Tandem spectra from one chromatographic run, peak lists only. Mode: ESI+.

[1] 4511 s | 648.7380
idx	m/z	norm. int.
1	647.727	11
2	648.405	1
3	648.458	1
4	648.506	1
5	648.553	1
6	648.738	100
7	648.909	1
8	648.954	1
9	649.005	1
10	649.055	1

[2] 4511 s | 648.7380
idx	m/z	norm. int.
1	648.001	12
2	648.943	100

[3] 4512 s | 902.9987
idx	m/z	norm. int.
1	577.674	5
2	590.821	10
3	591.866	5
4	601.647	4
5	603.658	100
6	604.774	3
7	605.715	4
8	629.784	5
9	647.027	4
10	647.998	4
11	885.198	26
12	886.104	65

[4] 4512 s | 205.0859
idx	m/z	norm. int.
1	92.980	44
2	105.857	62
3	109.101	61
4	121.000	51
5	121.101	72
6	123.117	70
7	130.122	84
8	135.117	67
9	149.132	100
10	157.191	56
11	187.162	59
12	188.164	61

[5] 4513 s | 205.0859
idx	m/z	norm. int.
1	99.990	10
2	130.066	10
3	135.076	15
4	143.164	3
5	145.023	29
6	149.070	100
7	149.926	4
8	163.119	11
9	169.118	6
10	173.097	6
11	177.145	9
12	187.175	65
13	188.068	12

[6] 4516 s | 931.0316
idx	m/z	norm. int.
1	603.627	30
2	604.856	4
3	605.764	14
4	618.841	20
5	619.888	12
6	629.693	19
7	630.641	6
8	631.707	62
9	646.870	9
10	647.846	7
11	870.930	4
12	896.151	4
13	913.181	65
14	914.175	100

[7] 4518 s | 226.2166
idx	m/z	norm. int.
1	86.095	26
2	123.100	3
3	128.067	4
4	141.090	16
5	150.122	19
6	155.167	7
7	166.093	30
8	167.134	100
9	168.168	7
10	169.166	4
11	183.128	7
12	184.149	12
13	185.018	3
14	198.180	4
15	208.122	47
16	209.230	15

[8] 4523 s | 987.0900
idx	m/z	norm. int.
1	603.593	4
2	659.739	4
3	687.789	12
4	925.374	3
5	941.106	4
6	952.320	4
7	968.411	8
8	969.329	37
9	970.198	100

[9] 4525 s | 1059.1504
idx	m/z	norm. int.
1	369.380	4
2	689.740	6
3	690.691	4
4	870.825	3
5	907.859	4
6	941.003	4
7	985.030	3
8	997.079	3
9	999.058	12
10	1000.906	3
11	1006.493	5
12	1011.479	4
13	1015.068	6
14	1023.510	3
15	1024.182	11
16	1029.613	3
17	1041.120	31
18	1042.237	100
19	1043.105	4
20	1050.400	4

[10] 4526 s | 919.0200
idx	m/z	norm. int.
1	590.865	10
2	591.681	9
3	605.688	17
4	617.625	17
5	619.051	15
6	619.798	40
7	680.816	24
8	718.937	14
9	746.863	9
10	782.680	10
11	834.717	10
12	858.756	17
13	859.715	26
14	860.736	19
15	861.693	9
16	873.163	10
17	883.085	12
18	883.999	18
19	886.995	15
20	900.328	26
21	901.093	86
22	902.095	100

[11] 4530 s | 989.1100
idx	m/z	norm. int.
1	577.682	3
2	605.634	6
3	689.808	9
4	715.920	4
5	928.479	6
6	929.232	7
7	930.939	3
8	954.009	4
9	970.928	27
10	972.148	100
11	989.109	42

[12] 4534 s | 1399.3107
idx	m/z	norm. int.
1	351.831	5
2	381.427	6
3	410.483	8
4	433.502	5
5	503.749	5
6	545.659	8
7	585.812	6
8	624.822	5
9	714.707	5
10	751.007	7
11	786.772	7
12	813.143	5
13	885.894	6
14	959.051	5
15	985.145	5
16	1065.273	6
17	1105.452	5
18	1147.217	5
19	1233.278	7
20	1381.575	13
21	1382.927	19
22	1383.598	100

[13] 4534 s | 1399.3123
idx	m/z	norm. int.
1	379.367	6
2	519.497	5
3	613.718	9
4	681.814	7
5	755.982	8
6	786.037	7
7	799.892	6
8	821.709	5
9	831.954	6
10	886.063	7
11	914.208	5
12	917.932	5
13	944.209	5
14	954.019	9
15	966.017	5
16	970.043	5
17	1022.234	7
18	1028.113	8
19	1158.530	5
20	1226.303	5
21	1284.476	6
22	1382.405	100

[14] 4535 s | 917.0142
idx	m/z	norm. int.
1	552.702	5
2	591.796	7
3	594.718	4
4	603.692	16
5	617.683	32
6	631.846	4
7	632.682	5
8	688.772	5
9	839.149	5
10	840.668	4
11	856.333	6
12	857.024	11
13	858.046	6
14	858.815	7
15	859.835	6
16	871.438	9
17	872.352	7
18	881.996	13
19	887.290	5
20	898.357	8
21	899.179	47
22	900.113	100

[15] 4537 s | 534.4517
idx	m/z	norm. int.
1	296.361	11
2	415.998	20
3	417.083	9
4	432.364	6
5	433.781	15
6	436.396	4
7	442.445	5
8	446.395	4
9	458.400	4
10	460.411	4
11	474.172	37
12	475.040	35
13	476.229	13
14	477.389	5
15	488.525	7
16	490.376	6
17	492.762	9
18	498.477	8
19	499.475	11
20	516.469	100
21	517.401	38
22	518.448	5

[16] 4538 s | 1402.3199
idx	m/z	norm. int.
1	395.428	8
2	798.957	13
3	800.040	8
4	808.936	8
5	840.909	7
6	861.205	12
7	902.101	9
8	943.130	14
9	1093.981	8
10	1125.243	7
11	1158.681	7
12	1160.323	9
13	1214.288	7
14	1228.356	8
15	1261.751	7
16	1290.685	7
17	1342.367	10
18	1360.745	9
19	1372.335	9
20	1383.805	21
21	1384.707	38
22	1385.624	100

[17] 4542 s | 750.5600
idx	m/z	norm. int.
1	300.322	100
2	301.290	83
3	302.328	24
4	338.381	33
5	361.230	6
6	366.410	6
7	390.385	49
8	412.371	11
9	577.856	7
10	619.874	15
11	626.607	7
12	661.753	25
13	662.743	10
14	664.552	6
15	690.530	14
16	691.493	6
17	705.146	6
18	707.608	53
19	715.793	6
20	732.102	42
21	732.830	76
22	733.600	6

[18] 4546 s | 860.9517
idx	m/z	norm. int.
1	184.073	1
2	272.295	1
3	282.316	3
4	296.331	5
5	300.326	23
6	328.357	2
7	338.378	2
8	352.394	4
9	356.389	13
10	842.942	4
11	860.952	100

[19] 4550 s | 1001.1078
idx	m/z	norm. int.
1	211.233	4
2	271.223	5
3	425.314	4
4	502.600	7
5	603.903	4
6	606.279	5
7	748.221	6
8	869.459	5
9	913.899	4
10	925.539	6
11	938.910	5
12	941.074	14
13	941.868	9
14	942.641	5
15	955.780	4
16	957.034	6
17	957.964	4
18	959.205	4
19	966.195	20
20	971.010	8
21	983.136	73
22	984.173	100

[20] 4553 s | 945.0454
idx	m/z	norm. int.
1	645.938	4
2	885.078	4
3	886.019	4
4	886.723	4
5	915.104	3
6	926.471	7
7	927.376	36
8	928.170	100

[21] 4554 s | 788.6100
idx	m/z	norm. int.
1	184.013	100
2	185.087	5
3	603.705	24
4	728.934	3
5	730.623	12
6	770.143	8
7	770.927	22
8	771.821	9

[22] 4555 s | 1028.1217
idx	m/z	norm. int.
1	380.386	6
2	475.544	6
3	489.460	4
4	622.003	8
5	672.105	6
6	755.810	9
7	781.125	6
8	789.091	13
9	804.887	4
10	856.165	7
11	889.199	5
12	913.838	6
13	944.023	5
14	952.114	5
15	956.049	8
16	969.169	14
17	993.200	6
18	994.474	10
19	995.893	5
20	999.150	9
21	1011.036	100
22	1012.172	81

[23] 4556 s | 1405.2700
idx	m/z	norm. int.
1	621.623	11
2	792.892	9
3	820.851	7
4	827.834	9
5	886.821	12
6	955.066	10
7	986.069	12
8	1025.227	10
9	1091.490	8
10	1217.417	8
11	1221.544	13
12	1263.496	10
13	1273.654	11
14	1274.694	11
15	1320.247	16
16	1343.698	8
17	1344.506	8
18	1345.654	12
19	1374.667	9
20	1387.519	100

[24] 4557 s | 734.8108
idx	m/z	norm. int.
1	184.073	100
2	328.358	42
3	356.389	23
4	734.815	7

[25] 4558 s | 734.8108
idx	m/z	norm. int.
1	184.067	21
2	328.382	100
3	328.983	4
4	716.824	11
5	717.733	14

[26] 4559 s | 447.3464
idx	m/z	norm. int.
1	85.117	16
2	99.095	15
3	141.087	59
4	149.000	5
5	289.085	100
6	307.196	27
7	429.357	3
8	431.149	5

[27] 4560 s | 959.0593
idx	m/z	norm. int.
1	603.706	6
2	631.795	5
3	646.854	40
4	647.902	21
5	659.719	19
6	898.760	5
7	924.121	6
8	941.250	72
9	942.172	100

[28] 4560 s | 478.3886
idx	m/z	norm. int.
1	102.128	5
2	263.902	12
3	281.910	6
4	304.905	14
5	320.920	3
6	322.914	32
7	359.837	4
8	360.839	58
9	378.851	4
10	418.853	15
11	419.853	100

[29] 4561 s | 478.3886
idx	m/z	norm. int.
1	297.324	5
2	351.136	4
3	360.049	6
4	360.934	4
5	362.402	4
6	389.311	4
7	393.445	4
8	395.484	4
9	400.432	5
10	405.284	4
11	418.211	45
12	419.163	22
13	420.179	23
14	421.401	8
15	432.459	4
16	434.708	6
17	436.422	5
18	442.209	14
19	443.394	12
20	460.327	100
21	461.306	43
22	462.053	4

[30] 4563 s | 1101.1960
idx	m/z	norm. int.
1	677.915	3
2	715.134	3
3	801.164	3
4	818.901	4
5	918.157	4
6	996.432	4
7	1005.277	3
8	1023.207	3
9	1025.667	3
10	1038.151	3
11	1041.162	5
12	1042.062	25
13	1042.934	6
14	1048.404	3
15	1060.179	4
16	1065.092	3
17	1066.380	13
18	1070.518	8
19	1083.868	43
20	1084.525	100
21	1085.537	4

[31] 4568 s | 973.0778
idx	m/z	norm. int.
1	603.784	5
2	646.728	5
3	810.921	5
4	867.285	4
5	887.783	3
6	912.971	10
7	913.895	9
8	927.272	3
9	937.164	6
10	938.436	3
11	954.413	4
12	955.092	39
13	956.132	100
14	956.969	9

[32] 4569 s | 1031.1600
idx	m/z	norm. int.
1	356.678	9
2	601.619	4
3	624.763	7
4	732.867	7
5	826.157	5
6	886.470	5
7	896.593	7
8	897.233	5
9	928.741	7
10	941.958	4
11	943.131	5
12	945.997	5
13	954.369	5
14	959.887	8
15	970.109	10
16	971.216	13
17	983.456	7
18	984.359	7
19	1004.337	7
20	1013.182	53
21	1014.258	100
22	1017.966	6

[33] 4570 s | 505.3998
idx	m/z	norm. int.
1	271.241	5
2	283.158	12
3	361.694	6
4	362.797	5
5	364.303	9
6	417.214	7
7	427.687	4
8	429.391	6
9	431.290	7
10	445.387	28
11	446.267	6
12	447.304	18
13	448.309	4
14	460.428	5
15	461.301	6
16	462.379	5
17	463.439	14
18	469.549	7
19	477.475	7
20	487.446	100
21	488.443	21
22	496.953	19

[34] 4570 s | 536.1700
idx	m/z	norm. int.
1	149.045	52
2	167.056	17
3	221.085	11
4	223.064	9
5	225.043	5
6	239.095	7
7	261.906	4
8	281.051	52
9	299.062	100
10	302.909	7
11	320.920	14
12	322.915	8
13	326.966	5
14	341.018	7
15	344.977	24
16	358.844	15
17	359.029	15
18	392.851	6
19	415.037	32
20	417.858	51
21	451.862	6
22	476.871	27

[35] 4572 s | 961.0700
idx	m/z	norm. int.
1	605.831	8
2	647.930	8
3	648.921	8
4	659.849	10
5	661.869	8
6	687.925	9
7	900.830	6
8	902.232	6
9	925.926	40
10	926.992	7
11	942.237	57
12	943.265	64
13	944.100	100
14	945.077	17

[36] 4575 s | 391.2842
idx	m/z	norm. int.
1	71.101	14
2	113.093	35
3	149.053	88
4	167.064	17
5	261.063	17
6	279.171	100
7	280.036	3
8	373.432	7

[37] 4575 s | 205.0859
idx	m/z	norm. int.
1	93.029	46
2	124.038	42
3	135.116	62
4	149.133	100
5	159.116	82
6	184.085	49

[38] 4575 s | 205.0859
idx	m/z	norm. int.
1	104.039	5
2	111.138	5
3	121.118	16
4	126.129	3
5	135.162	12
6	143.161	7
7	143.998	6
8	145.993	7
9	149.054	100
10	163.134	24
11	164.019	13
12	168.961	7
13	173.078	7
14	177.111	7
15	187.107	80

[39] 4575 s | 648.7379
idx	m/z	norm. int.
1	312.363	2
2	340.394	3
3	648.738	100

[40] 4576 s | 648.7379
idx	m/z	norm. int.
1	630.809	100
2	631.756	43

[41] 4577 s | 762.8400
idx	m/z	norm. int.
1	184.073	100
2	185.077	19
3	186.078	6
4	356.389	52
5	762.848	10

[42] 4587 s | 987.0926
idx	m/z	norm. int.
1	603.755	4
2	969.041	23
3	970.162	100

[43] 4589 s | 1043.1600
idx	m/z	norm. int.
1	362.330	5
2	575.697	6
3	658.992	5
4	720.960	6
5	731.712	9
6	791.853	6
7	831.546	6
8	854.957	5
9	860.577	8
10	871.093	5
11	896.252	10
12	925.777	5
13	969.155	5
14	983.079	22
15	983.868	16
16	999.176	9
17	1008.216	34
18	1023.872	8
19	1025.101	73
20	1026.226	100
21	1027.126	12
22	1040.809	6

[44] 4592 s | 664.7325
idx	m/z	norm. int.
1	552.476	14
2	607.606	13
3	608.533	100
4	609.154	5
5	629.739	5
6	646.905	71
7	647.888	40

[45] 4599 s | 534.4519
idx	m/z	norm. int.
1	123.057	5
2	415.993	34
3	417.133	9
4	432.047	7
5	434.278	17
6	449.304	6
7	459.402	6
8	460.402	6
9	464.486	7
10	474.137	68
11	475.059	38
12	476.229	19
13	477.428	11
14	490.262	7
15	491.601	10
16	492.410	7
17	493.207	11
18	498.541	7
19	499.375	9
20	516.433	100
21	517.504	47
22	525.847	8

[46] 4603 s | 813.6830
idx	m/z	norm. int.
1	184.042	100
2	184.940	4
3	606.762	3
4	726.681	6
5	728.820	4
6	753.655	7
7	754.701	5
8	755.702	8
9	795.803	53
10	796.615	6

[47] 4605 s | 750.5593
idx	m/z	norm. int.
1	361.392	11
2	390.298	47
3	412.445	13
4	520.817	4
5	587.612	6
6	596.852	7
7	609.732	6
8	626.727	15
9	630.439	4
10	652.776	8
11	663.898	5
12	676.803	4
13	677.856	4
14	690.692	14
15	706.760	8
16	707.651	100
17	714.847	5
18	715.661	6
19	732.143	18
20	732.751	52
21	733.597	9
22	734.260	4

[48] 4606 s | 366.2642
idx	m/z	norm. int.
1	137.059	4
2	234.252	4
3	236.060	4
4	240.122	4
5	248.234	4
6	253.196	5
7	267.261	9
8	270.289	4
9	278.099	7
10	279.119	6
11	284.343	5
12	295.289	4
13	296.139	7
14	306.128	43
15	307.247	6
16	308.252	5
17	309.270	4
18	322.220	13
19	324.302	14
20	336.062	4
21	348.295	100
22	349.261	34

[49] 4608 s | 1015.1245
idx	m/z	norm. int.
1	479.802	9
2	536.549	9
3	601.193	10
4	602.946	11
5	603.884	12
6	608.686	10
7	631.821	10
8	643.487	10
9	653.587	9
10	715.753	23
11	772.971	11
12	825.431	9
13	877.488	13
14	953.361	19
15	955.125	49
16	956.041	14
17	957.393	29
18	961.442	9
19	965.730	11
20	971.137	10
21	997.134	100
22	998.089	88

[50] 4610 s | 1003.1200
idx	m/z	norm. int.
1	269.134	9
2	530.475	6
3	547.427	7
4	587.551	14
5	603.638	6
6	720.505	7
7	799.838	11
8	817.315	7
9	856.890	12
10	891.100	8
11	926.922	22
12	929.243	10
13	930.068	6
14	938.500	6
15	943.149	24
16	944.922	9
17	950.336	7
18	956.077	9
19	966.935	6
20	971.179	16
21	985.159	100
22	986.151	24

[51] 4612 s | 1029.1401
idx	m/z	norm. int.
1	559.658	3
2	730.840	3
3	770.763	4
4	829.898	4
5	846.942	3
6	908.138	4
7	936.316	4
8	968.161	4
9	969.165	4
10	1011.086	23
11	1012.214	100

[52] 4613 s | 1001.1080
idx	m/z	norm. int.
1	367.323	11
2	407.439	6
3	454.458	8
4	520.609	7
5	647.852	7
6	748.622	6
7	754.941	8
8	759.949	7
9	844.054	10
10	870.913	16
11	887.070	7
12	889.442	6
13	940.912	41
14	941.991	10
15	943.113	21
16	965.172	10
17	966.302	22
18	969.178	6
19	971.498	7
20	983.190	100
21	984.275	96
22	985.049	13

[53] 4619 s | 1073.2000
idx	m/z	norm. int.
1	225.080	6
2	706.816	6
3	725.649	6
4	739.556	8
5	772.165	7
6	880.202	7
7	891.056	12
8	905.058	5
9	913.236	6
10	960.065	8
11	980.058	7
12	989.092	8
13	992.567	6
14	999.193	7
15	999.806	5
16	1013.319	8
17	1013.968	14
18	1015.217	19
19	1020.003	6
20	1036.850	6
21	1055.179	71
22	1056.248	100

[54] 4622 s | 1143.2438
idx	m/z	norm. int.
1	571.707	4
2	621.584	5
3	722.828	4
4	746.063	14
5	749.694	6
6	750.763	9
7	774.050	5
8	799.674	5
9	817.225	5
10	823.787	8
11	858.573	6
12	876.880	4
13	892.129	13
14	1012.349	12
15	1055.223	5
16	1069.503	7
17	1083.324	11
18	1084.954	9
19	1095.281	4
20	1125.414	11
21	1126.363	5
22	1143.243	100

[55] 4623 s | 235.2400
idx	m/z	norm. int.
1	118.123	100
2	193.020	7
3	207.080	3

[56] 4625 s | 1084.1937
idx	m/z	norm. int.
1	498.455	8
2	510.690	10
3	741.864	7
4	794.893	9
5	802.853	11
6	803.586	6
7	813.906	7
8	832.767	10
9	870.248	13
10	910.672	7
11	929.535	7
12	1001.038	13
13	1014.066	7
14	1025.248	18
15	1026.122	18
16	1026.986	8
17	1027.948	8
18	1040.252	11
19	1050.348	16
20	1067.314	100
21	1068.401	59
22	1069.072	9

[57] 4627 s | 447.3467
idx	m/z	norm. int.
1	85.089	16
2	99.124	15
3	141.077	62
4	149.016	4
5	289.108	100
6	307.151	24
7	429.403	4
8	431.195	4

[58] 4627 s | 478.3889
idx	m/z	norm. int.
1	127.877	4
2	176.918	4
3	216.240	3
4	263.902	5
5	280.065	3
6	301.818	3
7	304.903	13
8	311.337	3
9	322.914	38
10	360.838	37
11	362.837	4
12	385.750	4
13	418.855	12
14	419.853	100

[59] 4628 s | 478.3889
idx	m/z	norm. int.
1	337.418	18
2	348.312	8
3	360.247	8
4	360.936	10
5	375.257	8
6	377.366	8
7	402.264	9
8	404.228	10
9	418.262	45
10	419.131	41
11	420.158	33
12	433.345	8
13	434.299	11
14	435.290	8
15	436.485	14
16	442.273	16
17	443.445	16
18	459.549	15
19	460.417	100
20	461.439	82
21	468.980	14
22	469.936	14

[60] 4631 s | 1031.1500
idx	m/z	norm. int.
1	253.316	6
2	576.670	5
3	651.470	7
4	660.538	6
5	673.765	6
6	735.482	5
7	767.207	7
8	773.873	6
9	812.082	6
10	878.076	5
11	879.038	7
12	917.200	7
13	928.973	13
14	944.093	8
15	969.508	14
16	971.295	33
17	972.123	5
18	991.306	6
19	995.248	11
20	995.950	8
21	1013.258	85
22	1014.318	100

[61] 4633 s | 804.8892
idx	m/z	norm. int.
1	104.874	3
2	118.867	3
3	149.071	3
4	184.073	71
5	185.076	11
6	282.317	4
7	300.325	21
8	338.379	7
9	356.389	37
10	382.181	3
11	475.559	3
12	480.785	3
13	552.388	3
14	596.261	3
15	680.434	3
16	680.631	7
17	716.260	3
18	748.385	3
19	751.234	3
20	779.359	3
21	787.305	3
22	804.891	100

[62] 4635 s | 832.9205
idx	m/z	norm. int.
1	184.073	100
2	185.077	12
3	272.292	3
4	300.326	26
5	328.358	3
6	338.378	38
7	649.517	3
8	744.828	5
9	745.475	5
10	814.907	5
11	832.923	62

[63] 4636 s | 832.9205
idx	m/z	norm. int.
1	184.094	4
2	282.171	5
3	300.348	100
4	301.248	4
5	355.133	9
6	356.122	5
7	661.003	3
8	678.879	3
9	745.322	6
10	815.021	18
11	815.886	10

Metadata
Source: Homo sapiens
Mass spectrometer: LTQ Orbitrap Velos
Preparation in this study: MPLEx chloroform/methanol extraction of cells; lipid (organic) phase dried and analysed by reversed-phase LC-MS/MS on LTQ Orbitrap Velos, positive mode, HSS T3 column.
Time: 36 h
Method: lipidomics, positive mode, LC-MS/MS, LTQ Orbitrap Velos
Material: primary human airway epithelial cells
Extract: MPLEx chloroform/methanol, lipid phase
Treatment: icMERS-CoV infection
Study: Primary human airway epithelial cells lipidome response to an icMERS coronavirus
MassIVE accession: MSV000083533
